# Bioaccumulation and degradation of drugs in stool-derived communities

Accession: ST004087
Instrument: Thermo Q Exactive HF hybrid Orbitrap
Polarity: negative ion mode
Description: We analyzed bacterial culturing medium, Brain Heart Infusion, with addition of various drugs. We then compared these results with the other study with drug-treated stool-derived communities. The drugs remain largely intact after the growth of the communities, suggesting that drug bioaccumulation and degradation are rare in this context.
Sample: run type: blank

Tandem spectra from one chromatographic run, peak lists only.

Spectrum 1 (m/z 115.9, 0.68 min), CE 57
[99.9 678], [115.9 1000], [116.1 296]

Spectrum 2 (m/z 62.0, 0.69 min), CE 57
[56.0 6], [62.0 1000]

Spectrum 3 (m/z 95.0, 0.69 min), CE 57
[64.6 184], [68.3 195], [95.0 1000]

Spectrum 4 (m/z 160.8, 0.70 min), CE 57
[52.6 59], [52.7 54], [55.9 49], [58.0 49], [73.7 45],
[108.0 66], [116.9 98], [160.8 1000]

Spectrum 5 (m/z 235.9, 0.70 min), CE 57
[62.3 890], [62.5 941], [63.7 904], [68.4 968], [79.0 901],
[104.9 919], [199.5 1000]

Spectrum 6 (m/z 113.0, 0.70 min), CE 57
[69.0 1000], [113.0 37]

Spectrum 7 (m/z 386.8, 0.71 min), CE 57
[51.6 977], [56.0 943], [56.6 969], [151.7 919], [191.2 926],
[289.7 987], [322.3 1000]

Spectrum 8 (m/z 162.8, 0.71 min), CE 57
[60.1 40], [86.4 48], [93.0 62], [138.9 49], [161.0 46],
[162.8 1000]

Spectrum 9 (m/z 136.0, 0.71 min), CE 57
[53.4 255], [54.9 225], [55.3 250], [56.9 204], [65.9 212],
[80.9 197], [103.3 253], [114.2 228], [118.3 197], [136.0 1000]

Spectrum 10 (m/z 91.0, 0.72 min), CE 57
[52.2 992], [53.5 851], [55.2 893], [56.0 706], [56.1 878],
[60.1 839], [60.5 886], [60.9 1000], [60.9 925], [61.9 792],
[62.7 853], [63.4 923], [66.3 889], [66.9 765], [69.6 918],
[70.1 942], [70.2 937], [74.8 849], [74.8 898], [75.1 796],
[76.4 896], [76.4 949], [76.9 691], [82.2 907], [83.3 972],
[87.9 771]

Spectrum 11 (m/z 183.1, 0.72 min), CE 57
[69.0 99], [94.9 136], [113.0 106], [128.4 44], [130.2 41],
[138.9 76], [139.1 799], [156.9 40], [183.1 1000]

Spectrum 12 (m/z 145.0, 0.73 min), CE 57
[50.2 324], [60.4 369], [61.9 342], [68.1 322], [68.7 354],
[71.6 338], [76.4 333], [78.9 357], [79.4 331], [81.0 379],
[86.0 371], [89.3 346], [89.9 323], [93.1 346], [98.1 349],
[101.1 343], [102.3 376], [103.5 321], [110.1 323], [110.4 386],
[115.9 1000], [122.6 448], [123.3 332], [129.6 381], [130.6 372],
[131.2 371], [132.5 369], [138.0 368]

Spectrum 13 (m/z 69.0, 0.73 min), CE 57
[50.4 38], [58.6 35], [60.6 34], [60.9 38], [69.0 1000]

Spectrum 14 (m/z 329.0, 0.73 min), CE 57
[56.8 869], [57.4 917], [77.6 819], [101.8 760], [113.3 1000],
[116.5 878], [123.9 933], [179.9 772], [180.1 874], [188.7 856],
[204.6 872]

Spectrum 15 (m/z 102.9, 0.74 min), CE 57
[57.0 810], [66.7 416], [75.8 389], [81.6 394], [87.9 577],
[103.0 1000]

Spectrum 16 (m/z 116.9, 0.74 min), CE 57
[99.9 814], [100.9 73], [116.9 1000]

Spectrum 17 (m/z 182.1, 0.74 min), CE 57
[59.6 139], [78.3 139], [80.3 133], [84.3 140], [138.1 849],
[153.5 146], [182.1 1000]

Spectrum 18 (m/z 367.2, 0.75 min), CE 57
[86.2 394], [114.1 410], [145.9 411], [156.9 454], [178.9 403],
[183.1 1000], [193.6 352]

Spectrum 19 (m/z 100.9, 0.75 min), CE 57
[70.5 897], [80.8 811], [100.9 1000]

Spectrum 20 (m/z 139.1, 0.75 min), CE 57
[134.5 354], [139.1 311], [139.1 1000]

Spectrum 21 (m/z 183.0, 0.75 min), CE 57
[139.1 18], [139.1 921], [183.1 1000], [183.1 21]

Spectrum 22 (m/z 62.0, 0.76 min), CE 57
[52.6 11], [54.8 10], [62.0 1000]

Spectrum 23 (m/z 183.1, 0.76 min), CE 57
[136.1 29], [139.1 963], [183.1 1000]

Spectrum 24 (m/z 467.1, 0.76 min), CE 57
[54.2 750], [56.8 823], [72.4 852], [82.5 863], [93.6 1000],
[146.7 857]

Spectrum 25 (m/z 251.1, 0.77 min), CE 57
[52.9 103], [55.5 103], [77.6 107], [135.8 117], [139.1 167],
[183.1 1000], [244.0 104]

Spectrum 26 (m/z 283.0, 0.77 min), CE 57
[81.4 70], [85.9 75], [90.8 81], [122.1 89], [134.8 77],
[139.1 429], [169.0 174], [194.0 302], [194.3 76], [195.0 99],
[239.0 1000], [283.0 122]

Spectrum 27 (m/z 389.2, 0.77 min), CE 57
[56.6 220], [58.8 229], [60.0 185], [67.2 202], [127.9 197],
[139.1 219], [143.8 225], [183.1 1000], [192.1 211], [236.1 239],
[326.3 270], [373.7 205], [389.2 272]

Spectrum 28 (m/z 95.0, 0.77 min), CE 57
[57.7 107], [85.9 136], [95.0 1000]

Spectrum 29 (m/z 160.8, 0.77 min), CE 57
[59.7 46], [67.3 44], [74.8 52], [83.1 43], [98.3 42],
[105.0 50], [116.9 52], [154.5 47], [160.8 1000]

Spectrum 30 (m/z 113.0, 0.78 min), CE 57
[69.0 1000], [113.0 43]

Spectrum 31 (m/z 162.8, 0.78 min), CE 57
[59.9 45], [72.8 44], [86.5 45], [112.2 52], [119.0 86],
[156.9 60], [162.8 1000]

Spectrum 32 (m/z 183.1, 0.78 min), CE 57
[139.1 871], [183.1 1000]

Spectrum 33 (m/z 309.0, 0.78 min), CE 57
[52.3 163], [75.8 199], [90.9 205], [221.4 229], [229.0 548],
[267.8 186], [273.0 1000]

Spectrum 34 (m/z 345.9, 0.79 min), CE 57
[57.4 147], [112.3 168], [120.3 160], [122.1 174], [151.8 169],
[158.9 158], [162.8 1000], [195.2 162], [220.8 184], [345.9 250]

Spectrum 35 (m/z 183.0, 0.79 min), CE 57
[136.1 20], [139.1 900], [183.1 1000]

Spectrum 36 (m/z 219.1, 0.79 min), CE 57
[51.8 381], [62.2 361], [74.2 343], [74.3 364], [108.5 357],
[183.1 1000]

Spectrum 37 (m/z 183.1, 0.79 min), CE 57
[136.1 19], [139.1 931], [183.1 1000]

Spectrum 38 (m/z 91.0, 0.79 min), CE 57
[70.4 942], [73.3 1000], [74.3 914], [79.3 905]

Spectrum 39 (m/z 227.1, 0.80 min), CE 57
[56.9 385], [60.8 374], [61.2 366], [61.7 515], [69.5 364],
[79.8 403], [93.0 423], [94.2 367], [94.7 359], [111.2 388],
[127.6 417], [135.6 442], [165.1 433], [183.1 675], [188.7 394],
[227.1 1000]

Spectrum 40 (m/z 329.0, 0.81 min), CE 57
[57.7 171], [58.2 166], [59.4 156], [72.7 192], [84.0 217],
[85.9 197], [121.1 180], [194.0 421], [239.0 1000], [283.0 868]

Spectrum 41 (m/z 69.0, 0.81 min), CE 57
[63.0 46], [69.0 1000]

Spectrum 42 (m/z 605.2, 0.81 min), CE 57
[57.8 421], [88.8 637], [206.7 655], [302.6 735], [421.1 1000],
[588.7 491]

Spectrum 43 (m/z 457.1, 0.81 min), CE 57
[63.4 694], [86.7 636], [104.9 677], [181.3 676], [229.0 670],
[273.0 1000]

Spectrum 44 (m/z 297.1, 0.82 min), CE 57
[68.6 812], [105.2 761], [113.0 1000], [131.8 829], [160.0 791],
[260.3 831]

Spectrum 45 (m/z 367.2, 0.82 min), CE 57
[51.7 95], [53.8 74], [58.0 93], [69.9 88], [74.1 79],
[75.8 77], [76.5 88], [118.8 92], [139.1 141], [147.3 92],
[161.1 87], [183.1 1000], [264.4 89]

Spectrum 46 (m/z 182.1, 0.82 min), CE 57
[126.6 54], [130.6 52], [138.1 794], [155.5 53], [169.4 55],
[182.1 1000]

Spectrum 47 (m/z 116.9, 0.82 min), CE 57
[66.4 55], [73.0 125], [99.9 832], [116.9 1000]

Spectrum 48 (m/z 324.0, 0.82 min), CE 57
[75.5 241], [85.1 232], [98.7 250], [99.9 1000], [194.3 287],
[232.2 286], [250.6 263], [277.0 722], [280.7 277]

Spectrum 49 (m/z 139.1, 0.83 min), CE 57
[50.1 176], [53.7 167], [54.9 153], [55.7 175], [74.9 170],
[138.9 177], [139.1 1000]

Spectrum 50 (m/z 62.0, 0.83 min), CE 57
[52.5 11], [59.2 11], [60.1 12], [62.0 1000]

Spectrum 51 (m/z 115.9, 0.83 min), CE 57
[52.9 188], [60.1 186], [62.1 234], [99.9 846], [115.9 1000],
[116.1 250]
